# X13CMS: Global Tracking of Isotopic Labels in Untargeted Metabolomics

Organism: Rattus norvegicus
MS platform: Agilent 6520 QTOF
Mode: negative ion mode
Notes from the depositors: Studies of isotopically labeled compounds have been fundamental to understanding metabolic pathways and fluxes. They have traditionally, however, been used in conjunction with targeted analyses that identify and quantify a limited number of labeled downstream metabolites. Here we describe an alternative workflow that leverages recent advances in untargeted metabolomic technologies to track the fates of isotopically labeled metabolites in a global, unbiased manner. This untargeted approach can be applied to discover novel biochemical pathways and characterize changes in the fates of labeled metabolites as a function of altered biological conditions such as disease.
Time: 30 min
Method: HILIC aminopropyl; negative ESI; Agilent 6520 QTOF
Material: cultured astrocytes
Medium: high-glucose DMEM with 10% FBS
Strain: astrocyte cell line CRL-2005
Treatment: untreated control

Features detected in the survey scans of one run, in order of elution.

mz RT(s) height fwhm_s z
969.311 1258 2.6e3 46 -
652.520 1258 2.1e3 72 -
708.481 1259 4.1e3 82 -
649.523 1260 7.0e3 80 -
680.498 1260 6.1e3 84 -
591.563 1260 6.0e3 82 -
508.621 1260 3.7e3 93 -
740.455 1260 2.8e3 82 -
277.910 1261 3.8e3 59 -
881.382 1261 3.1e3 11 -
856.374 1261 2.9e3 84 -
768.434 1261 2.3e3 74 1
453.781 1262 4.2e3 63 -
854.377 1262 4.1e3 83 -
788.488 1262 2.9e3 13 -
841.498 1262 2.8e3 72 -
393.826 1262 2.8e3 62 -
884.356 1262 2.7e3 41 -
96.968 1263 8.5e3 178 -
588.568 1263 4.4e3 83 -
511.739 1263 4.0e3 64 -
910.348 1263 3.1e3 22 -
850.421 1263 2.4e3 14 -
263.050 1264 2.8e3 30 -
712.036 1264 2.6e3 64 -
704.536 1264 2.2e3 14 -
589.567 1265 6.3e3 81 -
629.653 1265 4.5e3 62 -
853.383 1265 2.9e3 34 -
627.655 1266 3.8e3 65 -
764.441 1266 3.7e3 75 -
164.033 1266 3.7e3 19 -
337.865 1266 2.5e3 68 -
685.613 1267 2.5e3 65 -
863.483 1268 6.1e3 64 -
455.779 1268 3.9e3 59 -
279.907 1268 3.8e3 69 -
766.437 1268 3.6e3 74 -
569.698 1268 2.5e3 65 -
675.545 1268 2.3e3 7 -
248.045 1269 2.5e3 14 -
590.565 1270 6.7e3 82 -
861.486 1270 5.5e3 66 -
687.611 1270 3.7e3 63 -
631.651 1270 3.6e3 63 -
859.489 1270 3.2e3 68 -
711.038 1270 2.3e3 60 -
140.011 1271 9.9e3 65 -
647.529 1271 6.0e3 41 -
705.487 1271 2.9e3 31 -
865.480 1272 5.2e3 64 -
219.951 1272 5.2e3 66 -
513.737 1272 3.8e3 63 -
395.823 1272 3.8e3 59 -
867.477 1272 3.1e3 68 -
881.358 1272 2.6e3 12 -
221.949 1273 3.9e3 67 -
823.406 1273 3.2e3 22 -
689.609 1274 3.2e3 67 -
843.496 1274 2.5e3 67 -
587.571 1274 2.4e3 83 -
451.784 1274 2.3e3 64 -
263.052 1275 2.6e3 108 -
784.516 1275 2.6e3 13 -
713.035 1275 2.4e3 71 -
645.584 1275 2.3e3 13 -
823.400 1276 3.0e3 11 -
571.696 1276 2.7e3 64 -
802.409 1276 2.4e3 79 -
515.735 1276 2.2e3 66 -
501.637 1277 3.5e3 53 -
397.821 1277 3.0e3 59 -
210.929 1278 5.7e3 128 -
556.594 1278 5.5e3 96 -
498.635 1279 8.2e3 91 -
382.719 1281 8.8e3 89 -
674.512 1282 3.3e3 16 -
682.497 1284 2.8e3 85 -
785.485 1284 2.6e3 59 -
74.962 1285 2.9e3 177 -
274.790 1287 3.4e3 98 -
674.522 1287 3.3e3 19 1
910.351 1287 2.4e3 23 -
450.663 1287 2.3e3 85 -
787.473 1288 4.2e3 86 1
214.835 1288 3.2e3 38 -
646.532 1290 3.3e3 11 -
539.136 1290 2.5e3 75 -
561.586 1291 4.8e3 72 -
390.707 1291 3.5e3 88 -
784.509 1291 3.2e3 27 -
786.505 1291 2.9e3 57 -
531.609 1292 3.3e3 52 -
448.665 1293 7.2e3 89 -
559.591 1293 3.6e3 77 -
782.515 1293 2.4e3 62 1
499.666 1294 2.5e3 71 -
388.710 1294 1.1e4 89 -
131.045 1294 3.9e3 60 -
563.584 1294 2.9e3 71 -
332.749 1294 2.8e3 95 -
440.677 1295 9.5e3 88 -
503.629 1295 4.0e3 70 -
533.606 1295 2.3e3 61 -
646.538 1296 2.6e3 11 -
530.610 1296 2.6e3 54 -
532.606 1297 3.3e3 49 -
330.752 1299 1.0e4 92 -
497.674 1299 2.5e3 78 -
102.956 1305 2.9e3 139 -
806.404 1306 2.9e3 13 -
568.576 1306 2.2e3 86 -
656.510 1306 2.1e3 11 -
816.389 1307 3.1e3 6 -
532.594 1307 2.6e3 4 -
807.438 1307 2.4e3 14 -
810.393 1308 7.1e3 16 -
812.391 1308 6.4e3 16 -
214.040 1308 3.0e3 29 -
805.438 1308 2.5e3 21 -
803.440 1308 2.4e3 15 -
808.397 1309 5.5e3 15 -
814.391 1309 4.6e3 12 -
522.597 1309 4.5e3 21 -
634.521 1309 4.0e3 16 1
514.609 1309 2.9e3 21 -
572.568 1309 2.7e3 16 -
694.475 1309 2.6e3 18 -
692.479 1309 2.4e3 18 -
578.558 1310 9.8e3 18 -
696.472 1310 2.1e3 16 -
576.561 1310 1.0e4 18 -
458.648 1310 9.3e3 23 -
520.600 1310 9.0e3 21 -
574.564 1310 6.5e3 20 1
826.368 1310 5.3e3 17 -
816.398 1310 2.4e3 18 -
632.523 1310 2.2e3 13 1
460.644 1311 1.1e4 22 -
516.605 1311 9.0e3 19 -
580.555 1311 5.4e3 19 -
828.365 1311 5.2e3 17 -
824.373 1311 4.4e3 18 -
464.639 1311 3.5e3 22 -
638.514 1311 2.5e3 14 -
832.375 1311 2.3e3 17 -
342.732 1313 8.9e3 35 -
462.641 1313 7.3e3 22 -
400.690 1313 7.1e3 28 -
830.366 1313 3.7e3 19 -
456.651 1313 3.6e3 22 -
582.552 1313 2.3e3 17 -
822.378 1313 2.3e3 15 -
340.735 1314 4.7e3 30 -
404.684 1314 4.5e3 28 -
654.490 1314 2.6e3 12 -
710.450 1314 2.5e3 20 -
596.530 1315 5.2e3 24 -
212.019 1315 5.1e3 88 -
398.692 1315 3.1e3 26 -
530.581 1315 2.5e3 35 -
598.532 1315 2.4e3 7 -
592.536 1316 8.1e3 22 -
402.686 1316 7.5e3 26 -
532.580 1316 6.4e3 28 -
590.538 1316 5.5e3 23 1
844.338 1316 4.5e3 19 -
650.493 1316 3.9e3 16 1
538.571 1317 3.9e3 31 -
846.339 1317 3.1e3 23 -
614.516 1317 2.3e3 7 1
588.539 1317 2.2e3 19 -
534.577 1318 8.7e3 26 -
344.728 1318 7.8e3 35 -
594.532 1318 7.5e3 24 -
536.574 1318 7.2e3 27 -
842.341 1318 4.4e3 20 -
840.346 1318 3.4e3 21 -
472.624 1318 3.0e3 37 -
223.030 1319 4.2e3 19 -
476.618 1320 8.3e3 36 -
288.767 1320 7.3e3 44 -
346.725 1320 3.8e3 32 -
728.422 1320 2.1e3 21 -
612.504 1321 4.5e3 38 -
420.658 1321 4.2e3 47 -
858.315 1321 3.8e3 27 -
564.541 1321 2.3e3 6 -
860.313 1322 4.0e3 24 -
862.313 1322 3.0e3 22 -
614.502 1322 2.7e3 24 -
726.424 1322 2.4e3 27 -
666.468 1323 3.4e3 26 -
856.319 1323 2.9e3 27 -
414.666 1323 2.9e3 48 -
680.461 1323 2.2e3 6 -
474.622 1324 7.2e3 35 -
418.660 1324 7.1e3 44 -
478.616 1324 6.3e3 37 -
668.464 1324 3.6e3 23 -
480.612 1324 3.1e3 38 -
872.294 1324 2.5e3 36 -
360.702 1324 6.8e3 68 -
608.509 1324 6.7e3 38 1
638.481 1324 2.3e3 4 -
552.548 1325 6.2e3 44 -
548.554 1325 5.7e3 46 -
606.512 1325 4.5e3 35 -
684.440 1325 3.6e3 43 -
223.034 1325 3.0e3 22 -
878.286 1325 2.8e3 37 -
416.663 1326 6.9e3 46 -
876.287 1326 3.5e3 34 -
742.397 1327 2.4e3 38 -
664.470 1327 2.2e3 14 -
744.396 1327 2.2e3 26 -
550.551 1328 7.5e3 44 -
224.818 1328 7.5e3 73 -
670.463 1328 2.8e3 26 -
214.035 1328 2.6e3 19 -
189.035 1328 2.3e3 23 -
329.112 1328 2.2e3 46 -
682.444 1329 3.6e3 39 -
888.268 1329 2.2e3 46 -
680.449 1329 2.1e3 14 -
494.590 1330 6.2e3 66 -
874.290 1330 4.0e3 31 -
622.488 1331 4.2e3 53 -
155.063 1332 7.4e3 77 -
624.484 1332 6.5e3 56 1
628.478 1332 4.2e3 53 -
554.546 1332 3.8e3 49 -
362.699 1332 3.8e3 58 -
656.446 1332 2.2e3 4 -
686.437 1333 2.7e3 48 -
438.629 1333 2.3e3 60 -
492.592 1334 8.1e3 60 -
890.264 1334 3.4e3 46 -
496.587 1334 3.1e3 58 -
200.014 1334 2.7e3 76 -
630.479 1334 2.4e3 50 -
566.525 1335 7.1e3 59 -
228.812 1335 5.4e3 70 -
488.598 1335 2.6e3 64 -
358.705 1336 7.5e3 68 -
626.480 1336 6.2e3 56 -
568.522 1337 6.2e3 60 -
570.520 1337 3.6e3 57 -
434.634 1338 7.3e3 63 -
490.595 1338 6.9e3 65 -
564.528 1338 4.6e3 59 -
356.708 1338 3.8e3 67 -
119.037 1338 2.4e3 19 -
756.375 1338 2.3e3 39 -
190.037 1339 5.5e3 79 -
892.262 1340 3.2e3 37 -
758.370 1340 2.4e3 40 -
640.457 1340 5.4e3 57 -
700.415 1340 3.1e3 56 -
195.975 1340 2.3e3 85 -
894.261 1340 2.3e3 48 -
378.673 1341 3.3e3 56 -
702.411 1341 2.9e3 47 -
906.238 1341 2.9e3 52 -
436.631 1343 4.7e3 60 -
638.462 1344 3.7e3 54 -
908.236 1344 2.6e3 57 -
646.453 1344 2.3e3 50 -
430.640 1345 2.8e3 62 -
644.453 1346 3.6e3 56 -
156.990 1347 1.0e4 65 -
132.946 1348 1.0e4 93 -
432.637 1348 6.7e3 61 -
510.564 1348 6.7e3 55 -
87.973 1348 4.2e3 82 -
504.573 1348 2.2e3 51 -
170.854 1349 5.2e3 65 -
134.943 1349 4.5e3 61 -
718.387 1350 2.4e3 46 -
298.750 1351 1.1e4 66 -
698.419 1351 3.0e3 52 -
714.394 1352 2.7e3 45 -
374.679 1353 6.3e3 56 -
506.569 1353 5.7e3 56 -
508.566 1355 7.5e3 58 -
642.454 1355 5.7e3 56 -
214.045 1355 4.7e3 17 -
584.496 1355 5.2e3 53 -
586.495 1355 3.5e3 51 -
372.682 1355 3.0e3 57 -
446.615 1355 2.5e3 51 -
331.110 1355 2.3e3 85 -
304.741 1356 5.8e3 63 -
580.505 1356 4.0e3 51 -
582.499 1357 5.7e3 49 -
390.653 1357 4.2e3 46 -
522.545 1358 4.3e3 44 -
89.970 1358 3.4e3 82 -
223.041 1358 2.8e3 7 -
70.946 1359 2.7e3 85 -
520.550 1359 2.2e3 22 -
524.541 1360 5.8e3 49 -
392.650 1360 4.2e3 49 -
512.561 1360 3.1e3 55 -
716.390 1360 3.1e3 50 -
376.676 1361 5.9e3 57 -
240.791 1361 5.8e3 54 -
320.715 1363 4.8e3 51 -
72.943 1363 4.3e3 90 -
528.537 1363 2.7e3 50 -
654.438 1363 2.5e3 40 -
538.529 1363 2.5e3 22 -
314.724 1364 8.1e3 50 -
202.107 1364 3.0e3 44 -
350.096 1364 2.4e3 103 -
140.975 1365 4.5e3 78 -
142.972 1366 5.6e3 82 -
596.485 1366 2.7e3 39 -
450.608 1367 6.5e3 54 -
674.405 1367 2.6e3 36 -
334.692 1368 4.9e3 36 -
452.605 1368 4.8e3 50 -
602.470 1368 2.5e3 44 -
242.789 1369 8.1e3 55 -
448.611 1369 5.8e3 53 -
293.141 1369 4.1e3 45 -
186.828 1370 5.7e3 47 -
258.763 1370 5.6e3 42 -
660.427 1370 3.3e3 46 -
542.514 1370 2.9e3 37 -
672.410 1370 2.3e3 27 -
182.833 1371 1.1e4 52 -
466.582 1371 4.2e3 39 -
256.765 1371 3.7e3 40 -
260.760 1371 3.7e3 41 -
600.471 1371 3.7e3 44 -
540.518 1371 3.4e3 35 -
160.060 1371 2.6e3 14 -
658.429 1372 4.3e3 48 -
656.433 1372 4.1e3 47 -
464.587 1372 3.8e3 41 -
223.046 1372 2.7e3 19 -
394.647 1372 2.5e3 46 -
332.694 1373 5.6e3 40 -
526.538 1373 4.6e3 48 -
172.957 1374 3.5e3 55 -
291.207 1374 3.3e3 197 -
783.239 1375 6.5e3 68 1
330.698 1375 3.2e3 39 -
192.035 1376 2.4e3 73 -
244.786 1377 5.1e3 55 -
598.476 1377 3.9e3 44 -
319.238 1377 3.2e3 123 -
468.580 1377 2.9e3 40 -
246.055 1377 2.5e3 91 -
336.689 1378 2.3e3 37 -
285.009 1379 3.3e3 12 -
245.056 1380 9.8e3 15 -
283.012 1380 4.4e3 14 -
130.086 1380 3.2e3 64 -
131.081 1380 2.8e3 12 -
248.045 1380 2.5e3 115 -
342.967 1380 2.1e3 11 -
326.122 1382 8.8e3 6 -
103.039 1386 9.0e3 28 -
247.036 1389 7.9e3 34 -
158.001 1392 3.6e3 16 -
99.006 1392 3.5e3 21 -
380.917 1392 2.6e3 17 -
336.973 1392 2.3e3 22 -
118.967 1393 9.4e3 25 -
158.989 1393 6.2e3 28 -
231.062 1394 7.8e3 36 -
223.020 1394 6.6e3 19 -
174.105 1394 5.9e3 51 -
320.990 1394 3.2e3 14 -
282.937 1394 2.8e3 20 -
342.120 1394 2.2e3 16 -
203.038 1394 2.1e3 21 -
315.109 1395 7.0e3 18 1
275.106 1395 5.4e3 25 -
119.034 1395 5.1e3 44 -
134.942 1395 4.2e3 22 -
255.105 1395 4.1e3 21 -
385.164 1395 3.7e3 20 -
291.007 1395 2.8e3 20 -
155.000 1396 5.5e3 40 -
266.073 1397 5.3e3 28 -
300.110 1397 3.4e3 25 -
306.983 1398 5.2e3 27 -
60.018 1398 5.1e3 35 -
238.996 1398 4.2e3 21 -
215.039 1398 3.2e3 25 -
233.058 1398 2.7e3 28 -
209.002 1399 5.5e3 32 -
128.004 1400 4.4e3 11 -
249.033 1400 3.4e3 14 -
224.988 1401 5.4e3 29 -
315.022 1401 2.4e3 40 -
322.957 1402 3.8e3 28 -
